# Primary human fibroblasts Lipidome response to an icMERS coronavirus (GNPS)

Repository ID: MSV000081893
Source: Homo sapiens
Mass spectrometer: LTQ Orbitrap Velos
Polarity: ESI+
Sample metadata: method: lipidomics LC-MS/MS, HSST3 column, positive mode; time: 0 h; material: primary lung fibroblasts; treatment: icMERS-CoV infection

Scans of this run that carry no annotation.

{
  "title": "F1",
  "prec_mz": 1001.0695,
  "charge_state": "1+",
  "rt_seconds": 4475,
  "ms2": [
  {"Mz": 538.7646, "rel": 93},
  {"Mz": 927.2841, "rel": 162},
  {"Mz": 941.3395, "rel": 98},
  {"Mz": 948.2238, "rel": 110},
  {"Mz": 959.4349, "rel": 69},
  {"Mz": 965.6416, "rel": 208},
  {"Mz": 966.2616, "rel": 999},
  {"Mz": 971.1008, "rel": 62},
  {"Mz": 983.1047, "rel": 893},
  {"Mz": 984.2208, "rel": 483}
]
}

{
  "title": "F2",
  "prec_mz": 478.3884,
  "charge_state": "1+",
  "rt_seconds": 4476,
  "ms2": [
  {"Mz": 418.4322, "rel": 79},
  {"Mz": 419.4643, "rel": 115},
  {"Mz": 420.3452, "rel": 98},
  {"Mz": 436.3644, "rel": 51},
  {"Mz": 442.4591, "rel": 83},
  {"Mz": 443.3720, "rel": 78},
  {"Mz": 459.5237, "rel": 93},
  {"Mz": 460.4702, "rel": 999},
  {"Mz": 461.3009, "rel": 455},
  {"Mz": 462.4604, "rel": 92}
]
}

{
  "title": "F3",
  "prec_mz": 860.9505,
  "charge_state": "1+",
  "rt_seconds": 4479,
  "ms2": [
  {"Mz": 492.4799, "rel": 20},
  {"Mz": 800.9167, "rel": 38},
  {"Mz": 815.1863, "rel": 23},
  {"Mz": 824.9886, "rel": 15},
  {"Mz": 826.0400, "rel": 19},
  {"Mz": 828.9642, "rel": 23},
  {"Mz": 842.1851, "rel": 16},
  {"Mz": 843.0320, "rel": 213},
  {"Mz": 844.0377, "rel": 999},
  {"Mz": 844.7216, "rel": 16}
]
}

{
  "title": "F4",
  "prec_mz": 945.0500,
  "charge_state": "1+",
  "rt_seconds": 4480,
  "ms2": [
  {"Mz": 884.8440, "rel": 73},
  {"Mz": 885.8676, "rel": 29},
  {"Mz": 886.7874, "rel": 18},
  {"Mz": 900.9238, "rel": 19},
  {"Mz": 908.6827, "rel": 22},
  {"Mz": 910.2023, "rel": 60},
  {"Mz": 913.0437, "rel": 20},
  {"Mz": 926.1990, "rel": 80},
  {"Mz": 927.2494, "rel": 405},
  {"Mz": 928.1581, "rel": 999}
]
}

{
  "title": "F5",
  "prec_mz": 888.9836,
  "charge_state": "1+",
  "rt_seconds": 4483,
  "ms2": [
  {"Mz": 576.8270, "rel": 50},
  {"Mz": 631.5588, "rel": 65},
  {"Mz": 828.9200, "rel": 123},
  {"Mz": 829.8573, "rel": 58},
  {"Mz": 830.9579, "rel": 134},
  {"Mz": 836.4280, "rel": 66},
  {"Mz": 853.0654, "rel": 68},
  {"Mz": 854.1083, "rel": 144},
  {"Mz": 871.0179, "rel": 780},
  {"Mz": 872.0955, "rel": 999}
]
}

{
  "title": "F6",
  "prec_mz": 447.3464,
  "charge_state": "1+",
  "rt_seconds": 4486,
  "ms2": [
  {"Mz": 85.1168, "rel": 117},
  {"Mz": 99.1250, "rel": 121},
  {"Mz": 141.1102, "rel": 572},
  {"Mz": 141.8457, "rel": 18},
  {"Mz": 149.0402, "rel": 54},
  {"Mz": 289.1450, "rel": 999},
  {"Mz": 289.7522, "rel": 28},
  {"Mz": 307.2119, "rel": 270},
  {"Mz": 429.4536, "rel": 30},
  {"Mz": 431.1800, "rel": 105}
]
}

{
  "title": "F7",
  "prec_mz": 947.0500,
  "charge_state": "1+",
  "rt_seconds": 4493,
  "ms2": [
  {"Mz": 591.8093, "rel": 30},
  {"Mz": 887.0159, "rel": 34},
  {"Mz": 887.7533, "rel": 25},
  {"Mz": 888.8970, "rel": 20},
  {"Mz": 903.0057, "rel": 25},
  {"Mz": 910.8938, "rel": 27},
  {"Mz": 912.0175, "rel": 38},
  {"Mz": 928.5696, "rel": 127},
  {"Mz": 929.2933, "rel": 241},
  {"Mz": 930.1322, "rel": 999}
]
}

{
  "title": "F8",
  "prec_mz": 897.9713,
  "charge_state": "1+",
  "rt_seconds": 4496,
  "ms2": [
  {"Mz": 505.7221, "rel": 70},
  {"Mz": 603.8867, "rel": 72},
  {"Mz": 645.7798, "rel": 87},
  {"Mz": 772.0536, "rel": 87},
  {"Mz": 800.1323, "rel": 68},
  {"Mz": 838.1165, "rel": 74},
  {"Mz": 842.1058, "rel": 72},
  {"Mz": 871.1957, "rel": 255},
  {"Mz": 880.1101, "rel": 999},
  {"Mz": 881.0793, "rel": 177}
]
}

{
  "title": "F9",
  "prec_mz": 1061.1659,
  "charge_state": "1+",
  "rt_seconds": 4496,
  "ms2": [
  {"Mz": 106.8890, "rel": 999},
  {"Mz": 289.0222, "rel": 874},
  {"Mz": 300.2398, "rel": 900},
  {"Mz": 383.9592, "rel": 886},
  {"Mz": 449.6921, "rel": 866},
  {"Mz": 510.5670, "rel": 820},
  {"Mz": 510.8975, "rel": 828},
  {"Mz": 524.4259, "rel": 886},
  {"Mz": 787.6371, "rel": 919},
  {"Mz": 1005.9316, "rel": 893}
]
}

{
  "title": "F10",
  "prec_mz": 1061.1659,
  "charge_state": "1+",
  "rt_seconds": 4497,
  "ms2": [
  {"Mz": 661.7240, "rel": 18},
  {"Mz": 939.3208, "rel": 18},
  {"Mz": 1001.1050, "rel": 35},
  {"Mz": 1003.1133, "rel": 19},
  {"Mz": 1008.4467, "rel": 21},
  {"Mz": 1015.1252, "rel": 20},
  {"Mz": 1025.3503, "rel": 68},
  {"Mz": 1026.4399, "rel": 49},
  {"Mz": 1043.2965, "rel": 999},
  {"Mz": 1044.1720, "rel": 156}
]
}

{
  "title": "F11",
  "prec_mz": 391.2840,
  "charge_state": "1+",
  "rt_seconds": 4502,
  "ms2": [
  {"Mz": 71.0961, "rel": 85},
  {"Mz": 113.1050, "rel": 284},
  {"Mz": 149.0844, "rel": 866},
  {"Mz": 167.0619, "rel": 198},
  {"Mz": 261.1008, "rel": 187},
  {"Mz": 279.1814, "rel": 999},
  {"Mz": 280.0320, "rel": 26},
  {"Mz": 307.3831, "rel": 10},
  {"Mz": 373.3704, "rel": 69},
  {"Mz": 374.3008, "rel": 18}
]
}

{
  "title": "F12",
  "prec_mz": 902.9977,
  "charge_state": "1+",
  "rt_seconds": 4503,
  "ms2": [
  {"Mz": 590.7424, "rel": 118},
  {"Mz": 591.7201, "rel": 61},
  {"Mz": 603.6995, "rel": 78},
  {"Mz": 646.8462, "rel": 76},
  {"Mz": 647.9128, "rel": 40},
  {"Mz": 885.1324, "rel": 474},
  {"Mz": 886.1204, "rel": 999}
]
}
